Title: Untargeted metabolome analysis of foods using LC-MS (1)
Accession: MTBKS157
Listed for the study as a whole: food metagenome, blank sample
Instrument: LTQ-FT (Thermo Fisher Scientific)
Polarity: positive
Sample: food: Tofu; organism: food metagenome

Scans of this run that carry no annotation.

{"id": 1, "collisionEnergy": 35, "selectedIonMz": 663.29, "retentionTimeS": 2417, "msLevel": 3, "mz_array": [645.4088, 523.3622, 505.2927, 631.3101, 301.1644, 319.3243, 313.0146, 524.3239, 613.4078, 526.5269], "intensity_array": [100, 59, 15, 6, 5, 4, 3, 2, 2, 2]}

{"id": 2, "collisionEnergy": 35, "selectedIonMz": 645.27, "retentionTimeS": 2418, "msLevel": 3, "mz_array": [627.2581, 301.0708, 613.2106, 313.1634, 353.2371, 595.2422, 505.3442, 345.2156, 255.1339, 309.2238], "intensity_array": [100, 52, 26, 13, 11, 8, 6, 6, 5, 5]}

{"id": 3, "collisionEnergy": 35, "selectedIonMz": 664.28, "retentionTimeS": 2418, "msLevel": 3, "mz_array": [646.3078, 524.3320, 523.3963, 632.0834, 525.2193, 505.9089, 301.2447, 614.0090, 314.1473, 506.5320], "intensity_array": [100, 44, 20, 15, 11, 6, 5, 4, 4, 2]}

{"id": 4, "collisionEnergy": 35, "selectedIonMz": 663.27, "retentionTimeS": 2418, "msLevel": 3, "mz_array": [645.3258, 523.3351, 646.4870, 524.3175, 505.2915, 631.0993, 319.2784, 409.3156, 312.9551, 525.2911], "intensity_array": [100, 49, 34, 17, 15, 12, 7, 5, 5, 4]}

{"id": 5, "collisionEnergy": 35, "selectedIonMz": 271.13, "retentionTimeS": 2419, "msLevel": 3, "mz_array": [215.0410, 253.1326, 215.9880, 254.1735, 152.9186, 243.1492, 145.0323, 197.1381, 226.1291, 244.0151], "intensity_array": [100, 62, 48, 44, 44, 44, 36, 24, 22, 22]}

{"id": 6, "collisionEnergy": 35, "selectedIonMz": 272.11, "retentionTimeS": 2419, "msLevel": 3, "mz_array": [216.1527, 244.0962, 254.1489, 226.1105, 152.8621, 198.1336, 145.9750, 182.0492, 145.0173, 242.9654], "intensity_array": [100, 79, 74, 46, 24, 23, 17, 14, 12, 12]}

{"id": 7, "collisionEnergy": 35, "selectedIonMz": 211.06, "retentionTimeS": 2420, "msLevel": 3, "mz_array": [193.0992, 174.9391, 132.8882, 137.0175], "intensity_array": [100, 14, 9, 4]}

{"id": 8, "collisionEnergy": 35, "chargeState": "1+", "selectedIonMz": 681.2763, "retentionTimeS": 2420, "mz_array": [663.2720, 645.1479, 337.1597, 319.2272, 631.1370, 301.1740, 649.2960, 344.9388, 637.1749, 259.0526], "intensity_array": [100, 50, 20, 14, 11, 7, 3, 2, 2, 1]}

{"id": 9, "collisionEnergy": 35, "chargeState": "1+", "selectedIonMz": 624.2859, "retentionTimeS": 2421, "mz_array": [209.0192, 475.0409, 586.6972, 457.0197, 539.8780, 606.2709, 609.5668, 601.5845, 471.4380, 465.8727], "intensity_array": [100, 75, 44, 41, 36, 28, 26, 23, 21, 18]}

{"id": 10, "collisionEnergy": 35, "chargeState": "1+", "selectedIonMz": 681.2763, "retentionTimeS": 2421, "mz_array": [664.2749, 663.2538, 646.2548, 645.2153, 337.1795, 319.1097, 301.1423, 631.2166, 320.2001, 632.1492], "intensity_array": [100, 63, 48, 41, 29, 19, 11, 11, 9, 9]}

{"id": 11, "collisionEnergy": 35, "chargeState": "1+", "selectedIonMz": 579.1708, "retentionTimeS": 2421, "mz_array": [255.1638, 285.0638, 446.9752, 417.1577, 538.7214], "intensity_array": [100, 63, 25, 3, 1]}

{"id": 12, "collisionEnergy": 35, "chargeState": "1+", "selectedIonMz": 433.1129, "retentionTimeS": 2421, "mz_array": [272.1325, 271.0867, 395.7422, 415.2674, 331.9326], "intensity_array": [100, 88, 2, 1, 1]}

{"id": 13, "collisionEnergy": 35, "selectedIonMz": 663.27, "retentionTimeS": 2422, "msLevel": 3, "mz_array": [645.3168, 523.2672, 631.0904, 505.2440, 301.1200, 627.4102, 524.3345, 313.2141, 646.4402, 506.5294], "intensity_array": [100, 52, 14, 10, 6, 5, 4, 2, 1, 1]}

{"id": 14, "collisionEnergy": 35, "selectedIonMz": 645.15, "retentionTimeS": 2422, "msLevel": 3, "mz_array": [627.3404, 301.1563, 613.2194, 353.1147, 313.2530, 255.2292, 504.4337, 570.2180, 595.5197, 345.0315], "intensity_array": [100, 59, 26, 15, 11, 7, 7, 5, 4, 4]}

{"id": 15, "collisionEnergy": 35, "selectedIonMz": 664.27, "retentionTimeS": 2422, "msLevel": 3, "mz_array": [646.4592, 524.2635, 523.3290, 632.2462, 645.7995, 506.2811, 319.1306, 525.3398, 301.0932, 302.2797], "intensity_array": [100, 48, 25, 18, 12, 7, 5, 5, 4, 4]}

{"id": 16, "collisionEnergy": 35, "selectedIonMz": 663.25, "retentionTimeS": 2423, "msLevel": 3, "mz_array": [645.3199, 523.2784, 505.2700, 646.3641, 524.2645, 631.1148, 319.1510, 301.2144, 427.0186, 313.1257], "intensity_array": [100, 47, 20, 18, 13, 13, 4, 3, 2, 2]}

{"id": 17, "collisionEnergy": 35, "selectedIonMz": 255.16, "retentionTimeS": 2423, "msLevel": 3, "mz_array": [199.0084, 136.8965, 227.0961, 145.0126, 210.9061, 237.2948, 118.9325, 119.6486, 209.0212, 133.1168], "intensity_array": [100, 60, 37, 33, 17, 13, 8, 8, 6, 5]}

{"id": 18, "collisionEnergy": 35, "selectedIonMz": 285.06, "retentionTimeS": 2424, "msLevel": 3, "mz_array": [270.0588, 229.1028, 225.0187, 257.0591, 145.1114, 166.9869, 266.8162, 254.1387, 239.1509, 197.0590], "intensity_array": [100, 24, 18, 12, 5, 4, 3, 3, 2, 2]}

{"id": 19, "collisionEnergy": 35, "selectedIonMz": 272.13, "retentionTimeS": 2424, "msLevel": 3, "mz_array": [215.8729, 254.0278, 244.0159, 225.9108, 198.0714, 145.8290, 197.0599, 152.9035, 147.9545, 136.0974], "intensity_array": [100, 54, 30, 19, 12, 9, 8, 5, 5, 4]}

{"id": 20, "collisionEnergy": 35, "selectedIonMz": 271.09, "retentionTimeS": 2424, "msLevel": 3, "mz_array": [215.1444, 197.1750, 152.9945, 225.9451, 243.0420, 145.2181, 254.0824, 253.1233, 244.2868, 216.0773], "intensity_array": [100, 64, 59, 46, 36, 36, 34, 33, 28, 26]}

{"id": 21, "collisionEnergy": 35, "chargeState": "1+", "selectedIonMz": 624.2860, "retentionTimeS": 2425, "mz_array": [209.0929, 586.4023, 539.5881, 475.0678, 591.2088, 526.0569, 465.7686, 457.0204, 414.1249, 540.2394], "intensity_array": [100, 86, 78, 68, 62, 49, 49, 41, 39, 37]}

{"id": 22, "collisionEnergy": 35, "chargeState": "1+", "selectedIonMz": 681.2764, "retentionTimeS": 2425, "mz_array": [664.3704, 646.3176, 663.3348, 645.2578, 337.1701, 632.1674, 485.5468, 631.0812, 319.1470, 301.1355], "intensity_array": [100, 53, 34, 22, 18, 14, 12, 10, 9, 8]}

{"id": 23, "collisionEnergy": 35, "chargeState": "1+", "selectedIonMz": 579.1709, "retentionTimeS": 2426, "mz_array": [255.0663, 285.1153, 256.1106, 446.9039, 286.1879, 447.9204, 417.1025, 199.1204, 561.1033, 562.1607], "intensity_array": [100, 41, 19, 17, 12, 5, 4, 2, 1, 1]}

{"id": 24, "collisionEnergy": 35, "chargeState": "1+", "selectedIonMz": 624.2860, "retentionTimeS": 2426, "mz_array": [606.8282, 580.4982, 209.0714, 210.0312, 458.0585, 486.1785, 472.4776, 593.0778, 612.5568, 519.3123], "intensity_array": [100, 77, 64, 63, 59, 48, 46, 36, 36, 33]}

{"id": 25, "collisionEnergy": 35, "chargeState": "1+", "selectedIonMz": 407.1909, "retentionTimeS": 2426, "mz_array": [389.1436, 207.0177, 225.0708, 390.1866, 371.2408, 166.1312, 165.0545, 384.6527, 161.0012, 243.1070], "intensity_array": [100, 16, 15, 6, 5, 4, 4, 3, 2, 2]}

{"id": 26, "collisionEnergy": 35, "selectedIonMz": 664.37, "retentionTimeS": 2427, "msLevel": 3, "mz_array": [646.3684, 524.3234, 632.3173, 523.3603, 506.2238, 313.9940, 483.0118, 446.3403, 525.1513, 301.0587], "intensity_array": [100, 40, 12, 10, 8, 4, 3, 2, 2, 2]}

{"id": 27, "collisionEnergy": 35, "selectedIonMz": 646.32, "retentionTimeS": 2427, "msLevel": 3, "mz_array": [628.3804, 255.1184, 284.2319, 505.1974, 283.2797, 632.2312, 260.5311, 302.5272, 313.0116, 629.5180], "intensity_array": [100, 33, 24, 17, 14, 13, 10, 10, 10, 10]}

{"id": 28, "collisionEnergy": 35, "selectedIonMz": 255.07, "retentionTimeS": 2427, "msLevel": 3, "mz_array": [199.0320, 227.1443, 136.9412, 237.1415, 144.8713, 185.1222, 228.0912, 209.0988, 181.0291, 132.9360], "intensity_array": [100, 80, 54, 23, 10, 7, 6, 6, 6, 5]}

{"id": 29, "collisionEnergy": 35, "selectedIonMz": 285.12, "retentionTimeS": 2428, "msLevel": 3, "mz_array": [270.1007, 271.0841, 225.1192, 257.2141, 229.1531, 230.1440, 144.9285, 242.2726, 257.9101, 197.1251], "intensity_array": [100, 30, 17, 11, 6, 6, 5, 5, 4, 4]}

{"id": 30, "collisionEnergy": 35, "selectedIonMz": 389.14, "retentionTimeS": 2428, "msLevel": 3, "mz_array": [207.0694, 371.2572, 164.9202, 225.1351, 188.8857, 137.0101, 224.3189, 147.0371, 243.0102, 161.0695], "intensity_array": [100, 70, 53, 42, 12, 12, 6, 6, 6, 4]}

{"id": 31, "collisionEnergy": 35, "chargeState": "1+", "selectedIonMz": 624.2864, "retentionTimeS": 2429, "mz_array": [209.1799, 604.1447, 466.2340, 475.2639, 606.4680, 456.9729, 566.2197, 539.6620, 381.0107, 591.3638], "intensity_array": [100, 75, 65, 52, 43, 40, 39, 34, 32, 31]}

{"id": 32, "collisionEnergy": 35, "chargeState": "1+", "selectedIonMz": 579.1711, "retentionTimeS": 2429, "mz_array": [255.0649, 285.1147, 256.1623, 446.9716, 286.2265, 447.9746, 417.0556, 418.1274], "intensity_array": [100, 23, 20, 11, 7, 7, 4, 2]}

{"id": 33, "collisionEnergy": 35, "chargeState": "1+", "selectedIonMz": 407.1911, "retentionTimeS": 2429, "mz_array": [389.2162, 224.9894, 206.9058, 371.2679, 164.8930, 390.3681, 346.7980, 397.9595, 241.9782, 292.0697], "intensity_array": [100, 15, 10, 6, 3, 3, 2, 2, 2, 1]}

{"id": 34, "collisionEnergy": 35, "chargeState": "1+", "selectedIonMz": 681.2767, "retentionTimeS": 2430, "mz_array": [665.4554, 664.6703, 647.2543, 633.2736, 644.1659, 646.2487, 337.3583, 663.4854, 338.3223, 673.6005], "intensity_array": [100, 56, 54, 24, 17, 15, 12, 11, 10, 9]}

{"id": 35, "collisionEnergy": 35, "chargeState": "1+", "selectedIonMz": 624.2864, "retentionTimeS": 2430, "mz_array": [209.1441, 604.0820, 457.4951, 587.1779, 210.2389, 580.0731, 600.5507, 606.5677, 582.2552, 594.7088], "intensity_array": [100, 75, 65, 59, 56, 56, 51, 48, 45, 39]}

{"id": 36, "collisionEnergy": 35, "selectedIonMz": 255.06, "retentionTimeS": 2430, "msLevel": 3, "mz_array": [199.1231, 227.1609, 136.9397, 237.0522, 211.0749, 144.9982, 227.9541, 200.1540, 185.1332, 209.1345], "intensity_array": [100, 45, 43, 15, 10, 6, 4, 4, 4, 3]}

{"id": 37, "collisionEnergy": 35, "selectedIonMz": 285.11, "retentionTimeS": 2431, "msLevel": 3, "mz_array": [270.2003, 271.0970, 257.1106, 224.9956, 166.9868, 229.1204, 145.1008, 253.1908, 268.3397, 226.0040], "intensity_array": [100, 52, 14, 14, 13, 12, 11, 7, 4, 4]}

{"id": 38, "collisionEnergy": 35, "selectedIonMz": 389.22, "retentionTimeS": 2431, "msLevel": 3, "mz_array": [206.9456, 164.9835, 371.2871, 189.0117, 225.0420, 343.1759, 224.1537, 353.2563, 160.8834, 314.2914], "intensity_array": [100, 41, 33, 23, 22, 16, 10, 9, 8, 5]}

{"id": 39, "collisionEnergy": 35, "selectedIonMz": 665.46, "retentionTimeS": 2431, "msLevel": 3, "mz_array": [647.3662, 525.3592, 524.7402, 633.2447, 319.0503, 507.1028, 526.4921, 523.5497, 345.0587, 506.1495], "intensity_array": [100, 22, 18, 10, 6, 6, 5, 5, 4, 4]}

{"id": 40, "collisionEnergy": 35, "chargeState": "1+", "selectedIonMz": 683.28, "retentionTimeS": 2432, "mz_array": [485.6694, 665.3645, 664.2429, 646.1463, 647.2184, 338.1424, 337.0844, 644.2830, 319.1546, 320.2885], "intensity_array": [100, 88, 81, 64, 42, 26, 22, 16, 15, 9]}

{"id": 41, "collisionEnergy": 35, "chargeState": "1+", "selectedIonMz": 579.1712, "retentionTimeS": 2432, "mz_array": [255.0697, 285.0947, 256.0674, 447.0015, 417.0349, 286.0908, 448.1402], "intensity_array": [100, 19, 16, 9, 5, 3, 2]}

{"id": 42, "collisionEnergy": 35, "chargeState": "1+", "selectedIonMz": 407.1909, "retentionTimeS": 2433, "mz_array": [389.1637, 206.8521, 224.9506, 371.1462, 164.8827, 326.3768, 307.1790, 389.7716], "intensity_array": [100, 11, 10, 6, 4, 1, 1, 1]}

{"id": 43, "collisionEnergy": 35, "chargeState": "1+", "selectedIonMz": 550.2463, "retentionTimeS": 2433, "mz_array": [532.1635, 307.0057, 209.0081, 322.1656, 324.8674, 531.5173, 515.0952, 417.8652, 539.7802, 388.1588], "intensity_array": [100, 18, 16, 12, 11, 9, 4, 3, 3, 3]}

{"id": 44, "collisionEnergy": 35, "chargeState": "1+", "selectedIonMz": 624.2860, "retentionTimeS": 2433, "mz_array": [458.0935, 595.0058, 476.0499, 209.2175, 589.3521, 607.2612, 614.6180, 485.3785, 535.7073, 606.5530], "intensity_array": [100, 97, 76, 74, 66, 60, 59, 53, 50, 46]}

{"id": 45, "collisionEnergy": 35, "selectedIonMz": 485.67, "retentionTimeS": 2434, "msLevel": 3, "mz_array": [436.9346, 476.4575, 380.2342, 379.2960, 388.8537, 459.5305, 447.4243, 467.6906, 175.0677, 392.9857], "intensity_array": [100, 31, 25, 18, 12, 10, 10, 9, 8, 6]}

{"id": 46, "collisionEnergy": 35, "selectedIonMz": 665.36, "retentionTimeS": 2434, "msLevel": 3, "mz_array": [647.3390, 525.3569, 524.2185, 485.6841, 633.4372, 615.0708, 257.1926, 510.7269, 648.2344, 221.1976], "intensity_array": [100, 63, 13, 8, 5, 5, 5, 4, 4, 3]}

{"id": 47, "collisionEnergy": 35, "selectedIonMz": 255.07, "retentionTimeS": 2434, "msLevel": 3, "mz_array": [199.1253, 227.0447, 136.9363, 200.1122, 237.0232, 184.9580, 228.1049, 238.2441, 145.0173, 182.3052], "intensity_array": [100, 80, 60, 19, 14, 10, 10, 9, 5, 5]}

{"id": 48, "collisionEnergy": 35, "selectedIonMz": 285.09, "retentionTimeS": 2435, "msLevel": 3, "mz_array": [270.1268, 229.2775, 271.1049, 152.1074, 145.0604, 225.2414, 226.1187, 238.0563, 214.8329, 161.2688], "intensity_array": [100, 20, 14, 8, 5, 4, 3, 2, 2, 2]}

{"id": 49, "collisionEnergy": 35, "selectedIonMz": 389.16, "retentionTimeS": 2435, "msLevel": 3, "mz_array": [207.0133, 371.2933, 164.9620, 225.0419, 189.1883, 380.0876, 206.1160, 219.6474, 161.0096, 353.2600], "intensity_array": [100, 73, 49, 46, 21, 14, 11, 10, 8, 8]}

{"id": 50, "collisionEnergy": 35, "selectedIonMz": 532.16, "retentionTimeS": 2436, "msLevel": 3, "mz_array": [322.2003, 514.0580, 304.4482, 193.1896, 458.8371, 484.2838, 403.5503], "intensity_array": [100, 14, 8, 7, 7, 4, 2]}

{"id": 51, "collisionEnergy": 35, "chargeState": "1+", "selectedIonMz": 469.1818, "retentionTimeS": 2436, "mz_array": [451.0705, 433.0929, 407.1198, 307.1301, 325.1756, 425.3375, 389.2822], "intensity_array": [100, 13, 8, 5, 2, 1, 1]}

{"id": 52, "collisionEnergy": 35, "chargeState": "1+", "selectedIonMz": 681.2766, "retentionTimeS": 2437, "mz_array": [665.2905, 664.2023, 647.1647, 646.2048, 485.9729, 485.3239, 338.0720, 633.2905, 632.2932, 319.1305], "intensity_array": [100, 88, 51, 43, 42, 38, 16, 13, 12, 12]}

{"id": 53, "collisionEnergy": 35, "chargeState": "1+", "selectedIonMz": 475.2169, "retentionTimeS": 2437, "mz_array": [457.1522, 227.1531, 439.2498, 209.0538, 191.1176, 401.0972, 421.1537, 313.3102, 456.3112, 438.1712], "intensity_array": [100, 46, 44, 13, 11, 10, 8, 7, 6, 6]}

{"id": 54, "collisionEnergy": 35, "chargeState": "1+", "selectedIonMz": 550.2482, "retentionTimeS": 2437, "mz_array": [532.0665, 519.1317, 462.8923, 338.6776, 209.1443, 288.9093, 324.8450, 417.0261, 534.2900, 259.1353], "intensity_array": [100, 68, 52, 41, 22, 21, 18, 18, 17, 16]}

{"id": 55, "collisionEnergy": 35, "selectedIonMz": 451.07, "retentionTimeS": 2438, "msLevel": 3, "mz_array": [433.1983, 307.1464, 407.1296, 325.2212, 415.2984, 349.3801, 409.1145, 389.2762, 289.2068, 309.2283], "intensity_array": [100, 83, 37, 11, 5, 4, 3, 3, 2, 1]}

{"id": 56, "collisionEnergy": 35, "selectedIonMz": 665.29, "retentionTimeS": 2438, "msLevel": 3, "mz_array": [647.3668, 524.3053, 525.3459, 629.3817, 510.3050, 633.3423, 302.0038, 645.2495, 631.0676, 527.5911], "intensity_array": [100, 27, 20, 9, 7, 6, 6, 5, 5, 4]}

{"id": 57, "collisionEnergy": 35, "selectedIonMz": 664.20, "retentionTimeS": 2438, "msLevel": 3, "mz_array": [646.3301, 524.4507, 632.0197, 504.2504, 357.0667, 507.3636, 523.8389, 313.0584, 320.3754, 629.4318], "intensity_array": [100, 42, 11, 9, 8, 7, 7, 6, 6, 4]}

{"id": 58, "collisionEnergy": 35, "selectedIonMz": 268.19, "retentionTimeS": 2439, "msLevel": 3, "mz_array": [212.1508, 252.1582], "intensity_array": [100, 5]}

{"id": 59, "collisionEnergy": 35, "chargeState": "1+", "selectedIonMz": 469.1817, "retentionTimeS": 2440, "mz_array": [451.0581, 433.1731, 307.2131, 407.2266, 325.2321, 317.7603], "intensity_array": [100, 8, 6, 3, 3, 1]}

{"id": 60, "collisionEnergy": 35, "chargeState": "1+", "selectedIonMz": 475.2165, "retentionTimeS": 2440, "mz_array": [457.1691, 439.1093, 227.1921, 456.4279, 209.0279, 421.1815, 313.1966, 401.0502, 170.9670, 190.9427], "intensity_array": [100, 57, 46, 17, 16, 11, 9, 7, 5, 4]}

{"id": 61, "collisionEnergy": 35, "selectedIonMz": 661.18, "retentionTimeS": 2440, "mz_array": [485.1461, 528.9410, 575.0615, 443.1992, 643.0405, 617.2254, 452.9871, 323.1138, 632.3033, 455.0809], "intensity_array": [100, 59, 58, 51, 48, 40, 35, 32, 27, 23]}

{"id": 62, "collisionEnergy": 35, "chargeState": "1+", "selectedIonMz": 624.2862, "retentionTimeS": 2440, "mz_array": [608.0244, 593.7855, 549.7989, 522.0933, 586.7931, 208.9307, 566.8804, 346.1757, 485.3140, 606.9787], "intensity_array": [100, 79, 69, 65, 65, 61, 47, 46, 45, 44]}

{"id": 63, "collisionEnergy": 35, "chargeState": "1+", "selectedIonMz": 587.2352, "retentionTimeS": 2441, "mz_array": [569.4651, 422.1576, 572.1055, 568.8535, 404.1599, 376.2395, 358.1703, 458.2737, 534.9747, 386.0884], "intensity_array": [100, 57, 53, 26, 16, 12, 9, 6, 6, 6]}

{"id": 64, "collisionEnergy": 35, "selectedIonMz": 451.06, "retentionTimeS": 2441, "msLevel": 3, "mz_array": [433.1573, 307.1671, 407.1692, 325.1835, 432.4459, 414.9977, 409.2421, 349.3201, 289.1855, 389.3056], "intensity_array": [100, 96, 48, 10, 9, 5, 3, 2, 2, 2]}

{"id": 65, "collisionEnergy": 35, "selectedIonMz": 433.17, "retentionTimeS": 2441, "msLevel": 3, "mz_array": [307.2318, 415.1440, 289.0904, 397.3236, 271.1270, 371.1405, 190.9554], "intensity_array": [100, 97, 63, 52, 11, 8, 6]}

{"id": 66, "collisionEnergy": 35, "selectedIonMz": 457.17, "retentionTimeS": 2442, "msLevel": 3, "mz_array": [439.2192, 395.3505, 383.1556, 359.5724, 421.2816, 209.2045, 227.1300, 305.2447, 173.1626, 403.3378], "intensity_array": [100, 49, 43, 40, 36, 29, 17, 13, 13, 10]}

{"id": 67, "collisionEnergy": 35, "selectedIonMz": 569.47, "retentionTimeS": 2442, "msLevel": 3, "mz_array": [551.3718, 422.1272, 406.2703, 404.1707, 358.1179, 376.3423, 404.7718, 388.3263, 523.4011, 277.0779], "intensity_array": [100, 67, 21, 20, 19, 16, 13, 13, 12, 12]}

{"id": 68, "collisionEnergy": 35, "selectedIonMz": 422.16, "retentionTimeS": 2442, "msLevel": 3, "mz_array": [404.1564, 376.1483, 385.9682, 358.0072, 182.0667, 241.1411, 136.1507, 358.7740, 293.2046, 311.1713], "intensity_array": [100, 63, 41, 31, 7, 6, 2, 2, 1, 1]}

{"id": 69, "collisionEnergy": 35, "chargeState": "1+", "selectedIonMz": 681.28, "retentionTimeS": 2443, "mz_array": [663.3076, 645.2030, 337.1144, 319.2204, 631.1471, 301.2095, 662.6793, 649.3220, 344.9174, 259.2279], "intensity_array": [100, 60, 25, 18, 14, 12, 8, 7, 5, 3]}

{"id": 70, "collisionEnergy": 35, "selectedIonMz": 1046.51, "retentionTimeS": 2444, "mz_array": [1006.7100, 995.0875, 1025.6274, 1035.8340, 1024.0833, 975.6934, 1030.0798, 971.0796, 1004.5487, 994.2375], "intensity_array": [100, 99, 88, 76, 66, 64, 59, 57, 54, 50]}

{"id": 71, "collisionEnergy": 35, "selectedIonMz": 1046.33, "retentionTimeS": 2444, "mz_array": [1023.7031, 1016.5885, 1020.5758, 1032.1548, 972.2463, 993.8330, 1014.9329, 589.6309, 1007.7274, 994.8173], "intensity_array": [100, 59, 58, 43, 41, 36, 33, 30, 30, 29]}

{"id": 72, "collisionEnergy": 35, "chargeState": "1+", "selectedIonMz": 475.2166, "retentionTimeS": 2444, "mz_array": [457.1840, 227.1170, 439.1007, 421.1255, 209.1168, 382.9268, 401.2069, 162.9909, 415.0159, 170.8827], "intensity_array": [100, 48, 47, 17, 11, 3, 3, 2, 2, 2]}

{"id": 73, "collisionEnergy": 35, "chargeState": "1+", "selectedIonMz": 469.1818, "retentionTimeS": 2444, "mz_array": [451.1184, 433.2112, 407.3095, 307.2138, 425.3713, 325.3969], "intensity_array": [100, 8, 7, 3, 3, 2]}

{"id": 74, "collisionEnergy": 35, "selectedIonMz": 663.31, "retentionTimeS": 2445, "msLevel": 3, "mz_array": [645.2811, 523.3384, 631.2550, 505.1586, 524.2628, 301.2034, 313.1760, 204.2977, 318.8221, 375.2441], "intensity_array": [100, 36, 10, 7, 6, 5, 4, 3, 2, 2]}

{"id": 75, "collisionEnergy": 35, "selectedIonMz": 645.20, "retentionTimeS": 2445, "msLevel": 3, "mz_array": [627.2872, 301.1279, 613.3476, 353.0989, 255.1719, 345.1539, 595.3660, 313.1475, 310.2717, 505.4630], "intensity_array": [100, 46, 18, 15, 15, 13, 12, 10, 7, 7]}

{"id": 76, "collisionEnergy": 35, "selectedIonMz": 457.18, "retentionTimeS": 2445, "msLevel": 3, "mz_array": [421.2185, 439.1824, 317.2287, 395.4227, 209.2772, 403.0679, 411.5416, 286.4135, 300.8388, 191.2989], "intensity_array": [100, 98, 27, 18, 15, 12, 10, 10, 9, 9]}

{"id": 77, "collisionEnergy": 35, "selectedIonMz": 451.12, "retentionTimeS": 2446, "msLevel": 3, "mz_array": [433.2116, 307.2480, 407.2162, 325.3058, 415.1717, 389.3272, 409.3952, 416.6106, 396.9903, 289.2287], "intensity_array": [100, 80, 42, 11, 6, 5, 2, 2, 1, 1]}

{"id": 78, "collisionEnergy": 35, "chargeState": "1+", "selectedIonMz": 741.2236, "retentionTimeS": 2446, "mz_array": [287.0731, 720.8600, 594.9698, 449.1385, 632.1838, 433.1478, 612.0547, 681.9872, 657.4306, 457.1392], "intensity_array": [100, 70, 63, 27, 26, 25, 18, 17, 17, 16]}

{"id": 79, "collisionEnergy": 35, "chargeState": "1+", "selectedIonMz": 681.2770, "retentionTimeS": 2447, "mz_array": [663.3237, 645.3220, 337.1326, 631.0096, 319.1751, 649.1644, 644.5812, 301.2563, 345.0074, 569.3397], "intensity_array": [100, 51, 33, 20, 18, 13, 7, 6, 5, 3]}

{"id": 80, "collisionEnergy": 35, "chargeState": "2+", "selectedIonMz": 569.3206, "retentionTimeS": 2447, "mz_array": [878.5323, 765.4293, 619.2629, 560.4563, 879.5583, 373.1990, 961.5241, 260.0730, 519.3892, 618.4428], "intensity_array": [100, 74, 29, 29, 27, 26, 25, 23, 18, 17]}

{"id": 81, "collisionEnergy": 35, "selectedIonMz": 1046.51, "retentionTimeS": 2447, "mz_array": [1034.2189, 1020.5652, 1029.7350, 1016.6960, 589.7325, 1024.9296, 1005.0038, 1030.7822, 989.0577, 997.3187], "intensity_array": [100, 93, 83, 72, 72, 66, 56, 51, 44, 43]}

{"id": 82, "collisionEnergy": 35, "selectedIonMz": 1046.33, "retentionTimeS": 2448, "mz_array": [1020.7477, 1013.2843, 1016.8115, 974.6252, 837.8671, 589.7880, 645.8916, 1011.5227, 860.3810, 1014.5731], "intensity_array": [100, 72, 67, 65, 50, 46, 43, 39, 35, 34]}

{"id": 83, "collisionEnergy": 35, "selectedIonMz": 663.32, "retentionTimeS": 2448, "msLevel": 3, "mz_array": [645.4538, 523.3751, 301.1526, 644.7405, 631.4019, 621.0508, 524.5580, 534.4868, 299.3315, 319.0468], "intensity_array": [100, 84, 31, 23, 12, 12, 8, 8, 8, 8]}

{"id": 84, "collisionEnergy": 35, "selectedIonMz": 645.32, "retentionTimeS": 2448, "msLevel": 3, "mz_array": [627.3112, 301.2632, 613.1812, 313.1637, 353.3150, 255.2850, 460.2422, 344.8466, 457.3715, 283.2009], "intensity_array": [100, 68, 48, 29, 24, 19, 16, 11, 10, 8]}

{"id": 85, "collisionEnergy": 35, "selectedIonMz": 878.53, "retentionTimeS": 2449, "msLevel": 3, "mz_array": [803.5285, 702.5195, 684.5668, 785.2950, 860.6168, 589.5242, 571.5421, 618.3370, 543.3513, 553.4118], "intensity_array": [100, 94, 44, 28, 26, 22, 12, 10, 10, 8]}

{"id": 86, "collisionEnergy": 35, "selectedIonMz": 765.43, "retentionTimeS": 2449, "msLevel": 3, "mz_array": [589.4184, 690.5032, 672.6042, 571.4145, 747.3342, 490.5435, 553.6174, 476.6314, 415.2286, 519.3274], "intensity_array": [100, 84, 41, 38, 37, 20, 17, 14, 12, 9]}

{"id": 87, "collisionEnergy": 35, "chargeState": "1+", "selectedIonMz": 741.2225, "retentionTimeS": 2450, "mz_array": [287.1252, 594.7286, 595.3696, 449.1086, 433.3255, 730.6743, 723.3640, 624.5290, 715.2409, 732.2882], "intensity_array": [100, 35, 32, 28, 17, 12, 10, 10, 8, 6]}

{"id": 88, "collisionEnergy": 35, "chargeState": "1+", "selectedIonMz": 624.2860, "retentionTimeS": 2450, "mz_array": [209.0524, 474.8463, 456.9059, 226.7836, 604.6606, 439.1714, 571.9767, 605.8372, 607.5377, 421.1933], "intensity_array": [100, 31, 21, 16, 13, 13, 12, 11, 11, 9]}

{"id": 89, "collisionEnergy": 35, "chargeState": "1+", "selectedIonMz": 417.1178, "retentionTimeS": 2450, "mz_array": [255.0729], "intensity_array": [100]}

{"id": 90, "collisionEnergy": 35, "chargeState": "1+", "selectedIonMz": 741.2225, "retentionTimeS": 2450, "mz_array": [711.5237, 596.1400, 287.1861, 723.3559, 698.9909, 286.1079, 732.6002, 595.3666, 606.7939, 288.1068], "intensity_array": [100, 94, 93, 77, 72, 58, 57, 55, 55, 54]}

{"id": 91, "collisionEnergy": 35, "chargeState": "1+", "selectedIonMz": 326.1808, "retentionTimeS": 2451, "mz_array": [308.8201, 269.1755, 162.9044, 270.1297, 272.8688, 233.1285, 146.9837], "intensity_array": [100, 8, 4, 3, 2, 2, 1]}

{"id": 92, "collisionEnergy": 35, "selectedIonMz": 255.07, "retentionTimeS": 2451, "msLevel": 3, "mz_array": [199.1332, 227.1500, 136.9355, 237.0784, 185.0993, 211.3066, 171.0873, 149.1052, 144.9681, 187.2670], "intensity_array": [100, 66, 61, 40, 9, 7, 4, 4, 3, 2]}

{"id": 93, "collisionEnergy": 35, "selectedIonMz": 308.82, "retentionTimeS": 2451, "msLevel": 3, "mz_array": [162.7847, 144.9245, 118.8424, 290.1473, 290.7491], "intensity_array": [100, 77, 57, 23, 15]}

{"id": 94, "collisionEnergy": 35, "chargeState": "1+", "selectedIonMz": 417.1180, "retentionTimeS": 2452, "mz_array": [255.0505], "intensity_array": [100]}

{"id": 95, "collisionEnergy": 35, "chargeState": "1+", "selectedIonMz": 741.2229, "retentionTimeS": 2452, "mz_array": [287.1288, 595.0923, 449.1652, 433.1533, 721.6378, 711.9882, 710.8521, 626.4294, 594.4484, 723.0910], "intensity_array": [100, 75, 31, 31, 8, 7, 6, 6, 6, 5]}

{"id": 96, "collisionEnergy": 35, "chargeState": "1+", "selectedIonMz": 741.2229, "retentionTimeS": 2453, "mz_array": [595.8807, 698.9767, 653.3812, 448.9184, 288.1865, 286.9796, 481.5880, 493.3577, 595.0978, 578.1964], "intensity_array": [100, 88, 78, 70, 69, 62, 42, 41, 36, 32]}

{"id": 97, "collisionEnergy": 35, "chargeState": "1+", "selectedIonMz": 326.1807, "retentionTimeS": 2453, "mz_array": [308.7881, 269.2324, 270.2923, 268.2025, 162.8754, 233.0833, 146.8301], "intensity_array": [100, 18, 7, 5, 4, 2, 1]}

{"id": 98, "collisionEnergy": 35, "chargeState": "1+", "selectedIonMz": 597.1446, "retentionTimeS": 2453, "mz_array": [564.2353, 585.9938, 571.3658, 553.3536, 522.6192, 287.1410, 434.4236, 576.7558, 207.0580, 579.0509], "intensity_array": [100, 98, 91, 56, 56, 42, 38, 38, 38, 37]}

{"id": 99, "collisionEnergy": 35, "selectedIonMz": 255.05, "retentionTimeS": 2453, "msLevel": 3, "mz_array": [199.0719, 227.0578, 136.8623, 237.0521, 181.1183, 145.0277, 209.1815, 211.0844, 165.0403, 185.1422], "intensity_array": [100, 49, 41, 24, 6, 6, 4, 3, 3, 3]}

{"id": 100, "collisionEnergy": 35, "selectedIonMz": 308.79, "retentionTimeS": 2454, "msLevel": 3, "mz_array": [272.8093, 163.1530, 126.8818, 272.0945, 147.1029, 108.9026], "intensity_array": [100, 76, 56, 54, 41, 26]}
